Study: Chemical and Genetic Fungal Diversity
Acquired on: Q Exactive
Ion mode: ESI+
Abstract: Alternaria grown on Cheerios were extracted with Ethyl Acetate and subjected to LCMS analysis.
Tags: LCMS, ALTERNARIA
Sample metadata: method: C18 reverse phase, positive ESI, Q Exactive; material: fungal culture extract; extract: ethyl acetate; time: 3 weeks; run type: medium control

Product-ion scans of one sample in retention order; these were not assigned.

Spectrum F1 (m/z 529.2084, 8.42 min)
strong (>30%): 412.1579 458.1608 529.2131 483.2054 289.0254 417.1621 341.0937
medium (5-30%): 426.1340 471.1696 444.1430 413.1643 270.0406 488.2098 482.2020 453.1807 415.1494 430.1650 440.1895

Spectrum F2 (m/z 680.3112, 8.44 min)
strong (>30%): 465.1322 609.2618 680.3113 412.1566
medium (5-30%): 637.2931 438.1429 610.2668 483.2065 466.1359 421.1417 270.0425 447.1229 440.1898 364.0717 175.1483 442.2035 485.2216 288.0529

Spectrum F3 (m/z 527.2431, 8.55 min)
strong (>30%): 415.1655 287.0300 413.1509 486.2162 504.2270 456.1929 527.2408 414.1572
medium (5-30%): 448.1982 296.0663 412.1424 428.1377 397.1177 416.1691 226.0004 382.1324 485.2156 454.1781

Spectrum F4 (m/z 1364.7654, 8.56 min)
strong (>30%): 1364.7715 484.2142 412.1570 502.2246
medium (5-30%): 841.4431 912.4921 525.2418 842.4467 485.2180 697.3155 769.3844 430.1672 913.4976 935.4822 501.2170 236.0892 413.1620 770.3913

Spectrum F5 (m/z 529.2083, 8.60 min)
strong (>30%): 412.1577 458.1601 341.0911 426.1352 529.2143 453.1863 483.2065
medium (5-30%): 289.0252 471.1713 417.1613 440.1873 430.1679 444.1463 415.1498 487.2122 410.1405 486.1935 515.1958

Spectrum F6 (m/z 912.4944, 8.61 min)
strong (>30%): 484.2144 412.1571 912.4938 502.2250 841.4434 501.2177 430.1675
medium (5-30%): 410.1415 869.4750 842.4464 525.2417 485.2198 697.3137 769.3859 440.1885 413.1611 483.2074 465.1327

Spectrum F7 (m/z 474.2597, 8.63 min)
strong (>30%): 474.2591
medium (5-30%): 229.0687 273.0586 62.9820 241.0690 456.2486 190.0832 404.2152 430.2954
weak (<5%): 434.2671 430.2331 173.0064 214.0818 403.2089 214.1050 77.9690 402.2008 274.0599

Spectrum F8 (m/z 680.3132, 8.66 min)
strong (>30%): 465.1325 609.2603 412.1567 680.3101
medium (5-30%): 438.1452 637.2953 610.2623 421.1433 440.1931 466.1341 447.1216 270.0419 485.2214 336.0756 442.2043 147.1171 391.0586 364.0714

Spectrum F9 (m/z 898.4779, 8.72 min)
strong (>30%): 898.4774 827.4283 484.2148 470.1989 398.1412 412.1586 488.2091 502.2250 511.2255 525.2410 855.4600 828.4322 487.2020 683.2977
medium (5-30%): 501.2184 755.3698 416.1520 451.1157

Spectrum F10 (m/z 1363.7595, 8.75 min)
strong (>30%): 1363.7689 484.2146 412.1571
medium (5-30%): 502.2250 841.4432 912.4926 769.3867 525.2416 697.3126 501.2166 430.1676 869.4755 935.4832 236.0892 410.1415 823.4360 842.4471 380.2187

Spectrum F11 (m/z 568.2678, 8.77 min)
strong (>30%): 287.0300 415.1651 486.2151 413.1491 527.2414 504.2266 456.1920
medium (5-30%): 414.1580 412.1428 448.2004 296.0659 416.1724 428.1370 399.1335 382.1318 397.1191 410.1232 451.1574

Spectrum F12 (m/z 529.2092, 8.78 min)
strong (>30%): 412.1584 458.1602 341.0919 483.2074
medium (5-30%): 426.1373 529.2110 453.1815 471.1700 444.1454 413.1576 440.1892 482.1997 289.0243 430.1669 488.2098 270.0422 185.1324 415.1487

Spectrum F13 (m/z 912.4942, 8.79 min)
strong (>30%): 484.2146 412.1572 912.4944 502.2249 841.4436 501.2178
medium (5-30%): 430.1676 869.4756 410.1414 842.4467 525.2416 697.3138 485.2199 769.3865 483.2070 440.1890 465.1324 679.3029

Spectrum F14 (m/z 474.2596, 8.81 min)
strong (>30%): 474.2591
medium (5-30%): 229.0686 273.0586 62.9820 456.2468 190.0840 434.2667 241.0686
weak (<5%): 430.2320 430.2958 404.2174 173.0058 214.0813 403.2103 77.9691 171.9985 268.1281 402.2019

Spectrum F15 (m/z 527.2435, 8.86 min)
strong (>30%): 287.0298 415.1648 413.1500 486.2169
medium (5-30%): 456.1913 414.1572 382.1327 527.2425 504.2258 296.0661 448.1989 412.1430 226.0017 416.1716 455.1831 428.1403 468.2031 371.1346

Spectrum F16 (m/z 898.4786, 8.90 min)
strong (>30%): 898.4786 827.4289 470.1989 484.2148 398.1414 412.1586 488.2092 502.2250 511.2254 855.4597 487.2017 525.2409 683.2977 501.2187
medium (5-30%): 416.1521 828.4317 755.3700 451.1159

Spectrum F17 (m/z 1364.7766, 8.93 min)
strong (>30%): 1364.7712 484.2143 412.1568 502.2249
medium (5-30%): 841.4433 912.4929 525.2412 485.2183 842.4454 769.3870 913.4987 697.3133 430.1671 413.1597 501.2173 410.1404 869.4762 770.3904

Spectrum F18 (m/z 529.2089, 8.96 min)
strong (>30%): 412.1594 458.1604 529.2127 341.0918 483.2083
medium (5-30%): 426.1312 453.1870 471.1712 444.1462 289.0259 430.1687 413.1595 440.1882 417.1617 270.0422 214.1720 482.1995 274.0652

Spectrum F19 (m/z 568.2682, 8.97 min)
strong (>30%): 287.0299 415.1648 486.2152 527.2420 413.1490 456.1925
medium (5-30%): 504.2278 414.1575 448.1993 296.0665 412.1414 416.1713 428.1368 382.1291 454.1774 455.1822 432.1667 410.1199

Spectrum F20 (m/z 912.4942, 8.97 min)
strong (>30%): 484.2145 412.1570 502.2249 912.4945 841.4438 501.2176 430.1679
medium (5-30%): 410.1412 525.2416 842.4468 869.4756 485.2195 769.3859 697.3145 440.1889 483.2069 413.1610 465.1322

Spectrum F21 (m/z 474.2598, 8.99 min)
strong (>30%): 474.2590
medium (5-30%): 229.0685 273.0583 62.9820 190.0840 430.2334
weak (<5%): 456.2502 173.0063 434.2655 404.2144 241.0684 430.2956 214.0806 77.9690 403.2084 171.9981 214.1071 402.2033

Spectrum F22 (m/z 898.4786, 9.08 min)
strong (>30%): 898.4783 827.4288 470.1987 484.2146 398.1415 412.1585 488.2090 502.2248 855.4600 487.2021 511.2256 683.2975 525.2415 501.2181
medium (5-30%): 828.4324 755.3701 416.1522 396.1251

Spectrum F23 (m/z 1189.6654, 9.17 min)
strong (>30%): 760.3727
medium (5-30%): 671.3134 689.3236 761.3759 742.3629 529.1999 545.1959 712.3383
weak (<5%): 690.3282 672.3150 912.5007 518.2061 501.2175 416.1371 743.3729 444.1328 570.2250 433.2147

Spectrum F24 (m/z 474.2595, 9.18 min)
strong (>30%): 474.2590
medium (5-30%): 229.0686 273.0583 62.9820 456.2481 190.0838
weak (<5%): 173.0063 430.2323 404.2172 434.2654 430.2946 241.0677 403.2085 214.0808 171.9981 268.1283 77.9690 69.9759

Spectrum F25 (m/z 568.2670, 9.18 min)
strong (>30%): 415.1647 287.0298 486.2151 527.2421 413.1487 504.2263 414.1564 456.1928
medium (5-30%): 412.1398 448.2008 296.0665 416.1726 410.1236 528.2461 428.1360 382.1309 430.1922 522.2363

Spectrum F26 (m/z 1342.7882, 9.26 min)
strong (>30%): 912.4938 913.4970 484.2144 412.1571 502.2245 841.4424 501.2174
medium (5-30%): 842.4459 525.2419 485.2187 430.1676 697.3140 413.1607 895.4876 894.4825 869.4745 769.3860 503.2286

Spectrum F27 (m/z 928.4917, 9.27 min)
strong (>30%): 412.1573 928.4896 484.2148 839.4292 502.2240 184.0738 501.2181 525.2423 410.1395 910.4761 428.1509 430.1678 325.0013
medium (5-30%): 482.2024 500.2106 857.4409 483.2076 623.2380

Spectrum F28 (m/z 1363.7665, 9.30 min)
strong (>30%): 1363.7692 484.2146 412.1569
medium (5-30%): 502.2255 912.4935 841.4431 525.2415 769.3868 697.3138 430.1672 869.4757 935.4835 465.1306 501.2183 236.0894 410.1410 485.2200 607.2458

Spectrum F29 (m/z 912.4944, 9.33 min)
strong (>30%): 484.2143 412.1570 912.4938 841.4429 502.2248 501.2175
medium (5-30%): 430.1674 410.1413 869.4748 842.4461 525.2416 485.2190 697.3134 769.3852 440.1882 413.1607 483.2061 465.1323

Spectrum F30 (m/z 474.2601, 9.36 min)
strong (>30%): 474.2590
medium (5-30%): 229.0686 273.0583 62.9821 434.2664 241.0685 456.2497 173.0055 430.2315
weak (<5%): 190.0838 404.2160 430.2949 214.0814 171.9986 403.2111 77.9690 70.9738 402.1985

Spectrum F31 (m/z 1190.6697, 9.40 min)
strong (>30%): 760.3727 761.3762
medium (5-30%): 671.3137 529.1998 689.3252 742.3621 672.3181 690.3271 762.3785 545.1953 743.3641 530.2003 712.3396 501.2148 518.2051 484.2139 912.4967 502.2246

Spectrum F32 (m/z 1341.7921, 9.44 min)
strong (>30%): 912.4938 913.4966 484.2145 412.1570 841.4432 502.2241 842.4467 501.2178
medium (5-30%): 525.2413 485.2185 430.1678 894.4839 869.4771 697.3141 895.4866 503.2285 413.1617 769.3847

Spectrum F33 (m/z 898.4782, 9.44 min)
strong (>30%): 898.4790 827.4294 470.1990 484.2148 412.1583 398.1416 488.2094 502.2250 487.2022 511.2256 855.4594 501.2183 525.2420 683.2983
medium (5-30%): 416.1523 828.4322 755.3708 396.1253

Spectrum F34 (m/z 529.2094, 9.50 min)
strong (>30%): 412.1581 458.1630 529.2128 483.2056
medium (5-30%): 341.0907 426.1353 444.1446 289.0254 415.1494 304.1124 185.1330 270.0415 482.2012 274.0654 488.2157 440.1899 288.0509 471.1701

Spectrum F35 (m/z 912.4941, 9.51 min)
strong (>30%): 484.2144 412.1569 912.4940 502.2250 841.4427 501.2174
medium (5-30%): 430.1675 410.1410 869.4756 525.2415 485.2195 697.3132 483.2068 465.1321 769.3859 679.3022 440.1882 412.2817

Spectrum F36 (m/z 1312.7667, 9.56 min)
strong (>30%): 912.4935 913.4969 484.2144 412.1573 502.2237 841.4418 501.2170 894.4819 882.4785 525.2404
medium (5-30%): 842.4463 430.1679 883.4814 485.2213 483.2062 895.4843 811.4301 869.4719

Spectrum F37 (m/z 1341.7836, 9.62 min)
strong (>30%): 912.4937 841.4424 484.2142
medium (5-30%): 502.2247 412.1569 913.4970 501.2172 894.4837 525.2412 869.4755 769.3857 430.1672 697.3130 842.4458 483.2067 823.4315 465.1306 410.1409

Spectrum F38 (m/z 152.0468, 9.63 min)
strong (>30%): 111.0202 88.0042
medium (5-30%): 112.0179 97.0096 89.0019 115.9640 100.0142
weak (<5%): 78.9988 138.9801 133.9746 98.0073 117.9595 110.0600

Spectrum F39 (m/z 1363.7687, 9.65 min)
strong (>30%): 1363.7693 484.2144 412.1570
medium (5-30%): 502.2250 841.4438 912.4937 525.2413 769.3863 697.3134 501.2188 869.4750 430.1677 935.4822 465.1313 485.2195 823.4328 236.0893 410.1404

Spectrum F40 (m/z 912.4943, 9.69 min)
strong (>30%): 484.2145 412.1570 502.2249 912.4946 841.4434 501.2177 430.1675
medium (5-30%): 869.4752 525.2416 842.4470 410.1411 485.2204 697.3131 483.2067 769.3857 679.3027 465.1320 413.1603

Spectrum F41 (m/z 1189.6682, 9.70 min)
strong (>30%): 760.3731
medium (5-30%): 671.3136 689.3231 761.3777 529.1995 742.3627 545.1956 712.3432 570.2245
weak (<5%): 672.3144 518.2114 690.3293 912.4970 483.2074 433.2164 513.1682 484.2147 444.1352

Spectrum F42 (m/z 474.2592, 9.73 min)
strong (>30%): 474.2589
medium (5-30%): 229.0687 273.0585 430.2960 456.2458 62.9820 434.2661 430.2332
weak (<5%): 190.0838 214.0817 173.0060 241.0685 403.2069 404.2157 77.9691 171.9987 412.2817 451.1243

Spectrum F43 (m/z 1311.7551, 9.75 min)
strong (>30%): 912.4940 484.2152 412.1573 841.4433 501.2183 502.2248 913.4969
medium (5-30%): 525.2415 894.4833 882.4802 430.1682 697.3123 410.1398 811.4295 769.3877 483.2067 440.1880 869.4741

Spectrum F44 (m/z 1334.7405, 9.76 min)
strong (>30%): 935.4843 1334.7600 936.4868 860.4010 236.0895 380.2194 484.2142 861.4057
medium (5-30%): 412.1572 502.2247 434.2670 912.4917 525.2455 841.4485 524.2086 905.4675 937.4860 163.0240

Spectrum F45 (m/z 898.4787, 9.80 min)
strong (>30%): 898.4786 827.4286 484.2149 470.1987 398.1414 412.1584 488.2093 502.2249 487.2018 828.4321 501.2183 511.2256 855.4596 683.2977 525.2412
medium (5-30%): 416.1521 755.3699 451.1153

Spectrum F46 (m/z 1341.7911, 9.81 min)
strong (>30%): 912.4938 841.4427
medium (5-30%): 484.2142 913.4963 412.1571 501.2175 502.2246 894.4839 525.2411 869.4745 430.1678 697.3122 769.3853 842.4451 823.4349 483.2073 410.1409 465.1314

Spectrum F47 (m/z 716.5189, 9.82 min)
strong (>30%): 306.2792
medium (5-30%): 313.2739 282.2795 307.2830 95.0857 575.5026
weak (<5%): 81.0702 57.0700 71.0857 67.0544 109.1011 69.0700 85.1012 97.1012 83.0855 283.2816

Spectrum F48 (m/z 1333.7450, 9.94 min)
strong (>30%): 1333.7573 935.4837 860.4018 236.0895
medium (5-30%): 380.2194 936.4863 484.2144 412.1574 434.2659 861.4064 912.4927 502.2255 841.4450 524.2066 905.4663 525.2432 917.4756 163.0241

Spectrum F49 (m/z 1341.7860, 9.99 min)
strong (>30%): 912.4935 484.2145 841.4423 412.1571 502.2248
medium (5-30%): 913.4968 501.2177 525.2412 430.1670 894.4827 697.3146 769.3859 869.4749 842.4446 483.2075 823.4315 465.1310 410.1411

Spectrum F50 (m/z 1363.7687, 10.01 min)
strong (>30%): 1363.7690 484.2144 412.1569 502.2251
medium (5-30%): 841.4429 525.2413 912.4934 769.3858 697.3132 869.4744 430.1674 501.2181 935.4843 465.1315 236.0894 410.1408 485.2197 607.2449

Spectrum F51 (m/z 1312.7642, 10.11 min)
strong (>30%): 912.4932 913.4968 484.2140 412.1569 502.2243 841.4416 501.2177 882.4797 894.4822 525.2412
medium (5-30%): 842.4449 485.2215 430.1670 883.4802 895.4857 811.4289 413.1604 483.2062

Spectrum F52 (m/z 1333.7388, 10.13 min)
strong (>30%): 1333.7574 935.4840 860.4015
medium (5-30%): 236.0894 380.2193 484.2137 936.4868 412.1572 912.4943 502.2250 905.4725 434.2663 841.4409 524.2064 525.2401 861.4120 163.0239 406.2337

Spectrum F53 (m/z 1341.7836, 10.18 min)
strong (>30%): 912.4937 484.2143 841.4431 412.1570 502.2249 501.2178
medium (5-30%): 525.2414 913.4969 430.1674 769.3862 894.4827 869.4759 697.3141 823.4335 842.4459 483.2076 453.1839 465.1322

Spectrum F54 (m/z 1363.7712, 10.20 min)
strong (>30%): 1363.7697 484.2144
medium (5-30%): 412.1572 841.4430 502.2250 912.4939 525.2415 769.3864 697.3135 430.1674 501.2172 869.4756 935.4841 823.4333 465.1312 236.0894 842.4453 410.1412

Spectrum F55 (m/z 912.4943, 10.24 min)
strong (>30%): 484.2145 412.1572 502.2250 912.4942 841.4434 501.2178 430.1675
medium (5-30%): 410.1415 525.2416 869.4750 842.4461 485.2198 697.3138 769.3856 483.2071 440.1894 465.1322 413.1610

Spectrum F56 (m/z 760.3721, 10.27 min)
strong (>30%): 184.0735 760.3729
medium (5-30%): 529.1996 689.3235 671.3152 86.0965
weak (<5%): 334.1088 545.1957 690.3272 712.3384 672.3174 125.0001 433.2151 214.1077 570.2281 742.3622 530.2029 60.0811

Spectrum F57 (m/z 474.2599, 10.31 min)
strong (>30%): 474.2592
medium (5-30%): 273.0588 229.0685 456.2482 241.0694 62.9820 190.0838 430.2949
weak (<5%): 430.2375 434.2668 214.0804 404.2166 403.2102 171.9983 268.1267 173.0061 77.9689 402.2015

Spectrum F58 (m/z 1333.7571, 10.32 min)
strong (>30%): 1333.7574 935.4840
medium (5-30%): 236.0894 380.2200 484.2137 860.4039 412.1575 936.4875 502.2249 905.4720 434.2668 912.4929 525.2434 841.4415 163.0241 524.2077 811.4329 861.4069

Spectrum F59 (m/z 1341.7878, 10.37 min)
strong (>30%): 912.4938 913.4969 484.2142 502.2244 841.4430 412.1570 501.2173 842.4472
medium (5-30%): 525.2414 430.1676 894.4827 485.2184 769.3870 895.4861 697.3119 413.1602 483.2066 869.4733

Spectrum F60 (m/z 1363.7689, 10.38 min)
strong (>30%): 1363.7698 484.2146 412.1573
medium (5-30%): 502.2250 841.4432 912.4939 525.2416 769.3859 697.3137 430.1675 501.2182 869.4745 935.4824 465.1325 236.0896 607.2461 440.1891 823.4335
